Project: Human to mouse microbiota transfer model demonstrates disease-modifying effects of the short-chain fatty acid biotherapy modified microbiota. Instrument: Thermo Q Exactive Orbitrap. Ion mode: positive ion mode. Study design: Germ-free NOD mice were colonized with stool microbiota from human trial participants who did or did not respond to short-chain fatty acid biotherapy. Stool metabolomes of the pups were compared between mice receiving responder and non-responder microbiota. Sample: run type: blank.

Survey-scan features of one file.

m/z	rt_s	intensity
103.0868	24	3.6e5
103.0868	93	3.8e5
339.1427	134	3.2e5
103.0868	142	3.1e5
146.0927	153	6.2e5
219.1749	182	6.0e5
103.0868	200	5.6e5
103.0868	245	2.9e5
103.0868	261	3.2e5
145.0764	305	8.5e5
239.1507	322	1.3e6
138.0917	335	1.7e6
121.0651	344	4.0e6
340.2263	439	2.8e5
340.3031	441	2.9e5
170.1181	443	3.7e5
146.0928	448	3.1e5
600.4061	453	3.3e5
300.2048	456	5.8e5
188.1288	458	2.8e5
453.8457	463	6.5e5
275.2236	464	7.1e5
331.7560	464	2.9e5
599.4026	471	8.4e5
220.1702	484	4.5e5
170.1292	501	3.3e5
146.9807	507	2.2e6
144.9825	512	4.7e6
138.1155	512	3.3e5
233.9154	526	2.8e5
214.1191	528	1.0e6
462.3499	529	3.4e5
130.1593	542	1.5e7
340.3031	544	3.1e5
241.1664	546	7.4e5
100.0758	549	3.6e5
103.9556	551	3.1e5
212.1294	554	2.7e5
255.0980	555	3.0e5
373.2337	557	1.7e7
225.1464	562	7.0e5
349.2651	563	1.2e6
375.2397	565	6.4e5
355.2233	565	4.8e5
223.1558	565	3.6e5
228.1347	567	9.0e5
142.0866	568	2.9e5
194.0853	572	6.4e5
100.0758	574	3.7e5
212.1291	580	2.8e5
141.1138	581	3.8e6
100.1123	581	2.7e5
199.2174	582	3.4e5
274.1403	588	2.9e5
142.1172	589	2.9e5
193.1090	593	8.9e5
212.1122	596	2.9e5
190.1080	605	7.6e5
200.1149	606	1.9e6
166.0894	607	3.2e5
212.0789	607	3.0e5
235.6894	608	4.3e5
97.9915	609	7.9e5
166.0893	612	3.2e5
166.0507	613	3.1e5
237.1965	619	2.9e5
171.1133	621	3.6e6
130.9668	626	3.4e5
212.0571	626	2.9e5
212.1291	633	3.1e5
192.1142	637	2.8e5
212.0613	638	3.4e5
212.1123	639	3.5e5
169.0976	641	3.4e5
204.0985	643	2.2e6
212.1296	643	3.3e5
192.1389	644	1.9e7
133.0650	645	3.7e5
193.1423	648	2.4e6
118.0865	658	8.5e5
212.0744	659	4.8e5
212.0631	662	3.1e5
212.1169	664	4.9e5
175.1194	665	3.1e5
166.0889	670	3.8e5
212.1124	677	3.5e5
212.0627	678	3.5e5
212.0789	686	3.6e5
166.0883	686	3.4e5
340.2263	686	2.8e5
240.1458	689	6.1e5
213.0993	690	4.3e6
186.1244	690	8.0e5
212.0681	691	2.8e5
139.0506	692	5.4e5
159.1245	693	4.2e5
211.1196	695	3.8e5
309.1575	696	2.7e5
212.0584	701	3.0e5
214.0914	705	2.7e6
104.0708	706	2.0e6
222.1129	707	3.9e5
166.0888	707	3.6e5
168.0697	709	3.0e5
212.0621	710	4.1e5
212.0580	713	4.0e5
99.0919	716	5.2e5
212.0788	717	2.9e5
132.1134	720	2.5e6
188.1036	723	2.8e5
277.2300	724	5.7e5
340.3032	726	2.9e5
212.0790	727	3.6e5
245.1865	727	3.3e5
223.1309	729	7.5e5
156.1136	730	1.5e6
178.1232	730	9.2e5
166.0888	730	4.4e5
212.1292	730	4.4e5
128.9697	730	3.2e5
102.1279	732	5.8e5
395.2160	733	6.9e5
148.0972	733	6.4e5
230.1254	734	1.6e6
225.1326	737	4.3e5
211.1812	739	3.2e5
968.7770	739	3.1e5
322.1081	739	2.9e5
194.1183	745	3.4e6
128.9377	745	3.9e5
212.0622	745	3.9e5
166.0891	745	3.8e5
212.1294	745	4.6e5
128.9698	745	4.4e5
212.1124	745	3.2e5
212.0565	745	3.2e5
128.9638	746	4.4e5
212.0790	747	2.9e5
235.0814	748	5.0e5
701.4943	749	7.5e5
362.7432	749	3.3e5
212.1230	750	3.1e5
234.0776	751	5.5e6
548.8667	753	6.5e5
224.1287	755	2.6e6
106.9718	755	8.6e5
128.9458	757	4.0e5
158.1546	757	3.6e5
343.3071	757	2.8e5
318.9006	760	2.0e6
402.8837	760	7.2e5
128.9438	760	5.3e5
168.9465	761	7.4e6
234.9183	761	6.0e6
128.9363	761	4.7e5
128.9618	761	3.9e5
570.8485	761	3.8e5
128.9670	761	2.8e5
380.9010	762	1.0e6
256.0596	762	3.4e5
212.0336	762	3.4e5
208.9391	762	3.2e5
236.0732	762	3.0e5
654.8297	763	3.5e5
351.2509	765	5.6e6
296.9187	765	2.0e6
274.9348	765	5.6e5
446.8462	766	6.4e5
166.0893	766	4.5e5
702.4965	766	3.2e5
475.3263	767	2.2e6
340.8821	767	1.4e6
358.9178	767	6.3e5
269.1288	767	5.6e5
274.9108	768	2.6e6
632.8485	768	6.7e5
486.8685	768	5.3e5
738.8113	768	2.7e5
128.9538	769	4.8e7
252.9287	769	9.9e5
380.8752	769	7.7e5
716.8308	769	6.0e5
130.9581	769	3.6e5
362.2420	770	7.1e5
464.8836	770	6.7e5
352.2538	770	6.7e5
249.1579	770	3.3e5
128.9391	771	5.1e5
884.7960	771	3.6e5
526.8846	772	8.9e5
129.9572	772	6.9e5
800.8136	772	4.8e5
694.8486	772	3.9e5
128.9457	772	3.6e5
96.9574	772	4.7e5
424.8657	772	4.0e5
610.8662	775	3.5e5
144.0812	776	3.1e6
674.8389	776	3.0e5
351.7525	777	2.3e6
162.9296	777	1.1e6
212.9364	777	8.0e5
120.9725	777	7.0e5
212.0559	777	3.1e5
173.1040	778	5.4e5
442.9020	779	2.8e5
137.9843	781	5.4e5
238.1918	781	3.5e5
208.1815	784	6.0e6
161.1078	784	9.6e5
128.0821	784	7.8e5
778.8311	785	2.7e5
212.0789	789	2.9e5
96.9575	798	5.6e5
172.1198	805	8.2e6
173.1232	808	5.5e5
186.0747	814	3.3e5
156.1500	816	6.3e5
145.1088	818	6.3e6
122.0066	818	8.0e5
161.0920	824	3.4e5
464.8448	829	2.7e5
174.0878	832	4.8e5
212.0791	833	3.1e5
340.2266	834	2.7e5
130.0978	839	1.1e7
112.0872	839	1.9e6
358.8793	841	3.9e5
292.9090	843	6.5e5
118.0977	843	6.2e5
157.1704	843	4.7e5
374.8577	844	3.5e5
331.7561	845	3.3e5
131.1012	852	6.6e5
212.1123	852	2.8e5
226.9371	854	6.0e5
244.2023	854	3.7e5
161.1037	855	2.9e5
146.0816	858	1.2e6
156.0771	863	5.0e5
258.1092	867	6.2e5
268.8937	868	8.6e5
340.3032	868	2.8e5
285.1239	870	1.7e6
202.9223	870	1.1e6
195.1611	870	3.0e5
206.1658	871	2.7e5
308.8858	873	4.3e5
186.9447	874	9.5e5
174.1355	882	1.3e6
222.1972	882	4.2e5
162.0766	883	7.2e5
224.1147	884	5.4e5
114.1028	886	2.8e5
286.1275	891	4.0e5
255.1344	900	2.4e6
266.1240	903	3.1e5
192.1262	905	2.8e5
340.3034	909	2.8e5
267.1133	915	1.3e6
256.1390	915	3.6e5
250.8923	915	3.6e5
97.9915	917	2.5e6
157.1089	917	5.0e5
284.8668	918	3.7e5
184.9206	920	4.7e5
94.9297	930	5.1e5
218.8947	930	4.9e5
340.2264	930	3.3e5
144.9278	931	2.3e6
178.9036	937	5.6e5
266.8660	938	3.8e5
300.8404	938	3.3e5
199.1197	939	1.1e6
94.9297	939	9.3e5
158.0924	939	3.2e5
200.8946	940	5.8e5
289.0959	951	9.3e5
94.9298	952	2.6e6
340.3032	954	2.7e5
282.8401	955	4.9e5
94.9297	957	3.8e6
288.0937	959	6.5e6
290.0887	969	5.0e5
320.0921	972	6.5e5
246.6292	972	5.5e5
492.2514	975	4.2e5
146.1656	976	7.1e6
129.1389	977	6.6e5
254.1867	977	6.0e5
246.1275	979	2.1e6
622.7287	983	3.3e5
340.1913	983	2.7e5
326.0496	985	8.7e5
236.1763	989	1.7e6
491.2477	989	1.6e6
411.1897	990	7.2e5
137.9803	990	6.3e5
360.2390	990	4.9e5
332.1627	990	4.0e5
218.8664	990	4.0e5
718.4714	990	3.6e5
202.1921	990	2.9e5
491.3006	991	1.3e6
251.0550	991	7.7e5
360.8148	991	6.4e5
300.8118	991	4.8e5
188.1764	992	1.6e6
252.0484	992	9.3e5
343.3073	993	2.9e5
359.2379	994	2.9e6
717.4680	994	8.2e5
247.1420	994	5.2e5
238.8762	994	3.4e5
332.7894	995	4.9e5
460.7713	995	4.1e5
440.7880	995	3.3e5
354.7805	995	2.9e5
160.9018	996	9.1e6
276.8321	996	2.3e6
138.9197	996	1.2e6
438.7888	996	7.8e5
152.9205	996	7.3e5
234.8406	996	7.0e5
378.7864	996	5.6e5
370.7542	996	3.5e5
176.8758	997	3.3e7
250.0515	997	8.6e6
314.7879	997	1.9e6
476.7449	997	7.1e5
414.7422	997	4.9e5
316.8143	997	3.8e5
676.6568	997	2.8e5
243.9812	998	8.4e5
265.1317	998	5.6e5
94.9298	998	1.5e7
96.9279	998	2.6e6
153.9582	998	5.2e5
322.8583	998	3.3e5
176.8631	998	3.2e5
260.8580	999	7.0e5
176.8920	999	3.1e5
216.8684	1000	1.8e6
278.8301	1000	8.0e5
196.8756	1000	3.1e5
372.7790	1000	2.7e5
178.8739	1001	7.1e6
376.7885	1001	1.5e6
338.8325	1001	1.1e6
638.7021	1001	5.7e5
538.7452	1001	4.2e5
478.7430	1001	3.1e5
522.7718	1001	2.8e5
232.8423	1002	2.4e6
194.8776	1002	1.8e6
162.8999	1002	1.4e6
250.8438	1002	1.0e6
112.9314	1002	7.1e5
316.7860	1002	6.8e5
176.8461	1002	3.4e5
398.7702	1002	3.1e5
236.8642	1003	3.2e5
640.7002	1003	3.0e5
298.8139	1004	1.4e6
180.8720	1004	5.3e5
198.9235	1005	6.0e5
158.1656	1006	5.4e5
340.8294	1006	4.5e5
288.0076	1006	4.3e5
176.9012	1006	3.2e5
340.3281	1006	2.8e5
234.8673	1007	8.4e5
290.2083	1012	3.2e5
333.1467	1018	2.7e5
232.1524	1028	6.6e5
177.1028	1034	6.7e5
160.0762	1038	1.4e6
206.1042	1040	3.3e5
300.8405	1055	3.1e5
266.8659	1060	2.8e5
218.8951	1066	5.1e5
184.9207	1067	3.0e5
284.8671	1073	3.3e5
116.0821	1081	1.2e7
97.9915	1081	2.8e6
340.3031	1085	2.9e5
117.0854	1087	5.5e5
253.0823	1088	2.9e5
168.9466	1094	3.1e5
202.9222	1095	7.2e5
226.9370	1095	2.8e5
227.6777	1096	5.4e5
97.9915	1097	2.9e6
285.2417	1098	5.8e5
268.8935	1098	4.7e5
128.9538	1100	1.9e6
186.9447	1100	5.8e5
202.9979	1119	4.2e5
224.9796	1123	3.5e5
240.9570	1123	2.7e5
